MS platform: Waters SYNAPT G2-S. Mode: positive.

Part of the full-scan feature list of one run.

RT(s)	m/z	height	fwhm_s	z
544	688.522	3.9e2	29	-
545	788.611	1.3e3	5	1
545	870.648	4.4e2	12	-
545	379.194	3.9e2	59	-
546	282.280	2.3e3	4	-
546	496.422	1.9e3	4	-
546	495.353	9.7e2	43	-
546	575.264	8.4e2	7	-
546	480.330	7.7e2	5	-
546	391.344	5.9e2	12	-
546	510.397	5.3e2	12	-
546	622.470	4.4e2	13	-
546	952.732	4.0e2	15	-
546	397.295	3.9e2	20	-
546	149.024	3.9e2	11	-
547	818.606	6.5e3	5	1
547	830.548	5.8e3	6	1
547	325.212	2.1e3	5	-
547	540.447	2.0e3	6	-
547	327.255	1.5e3	10	-
547	719.543	1.4e3	5	-
547	841.588	1.3e3	7	-
547	798.598	1.2e3	3	-
547	840.594	1.2e3	10	-
547	952.806	1.1e3	6	-
547	535.252	1.0e3	9	1
547	236.168	9.8e2	17	-
547	794.637	8.2e2	11	1
547	856.568	7.6e2	7	-
547	550.431	6.8e2	8	-
547	251.047	6.4e2	7	-
547	608.380	6.0e2	8	-
547	545.461	5.9e2	8	-
547	714.590	5.9e2	20	-
547	484.254	5.3e2	17	-
547	356.290	4.9e2	9	-
547	627.432	4.1e2	50	-
547	591.497	4.1e2	9	-
547	605.406	4.1e2	8	-
547	104.071	3.9e2	11	-
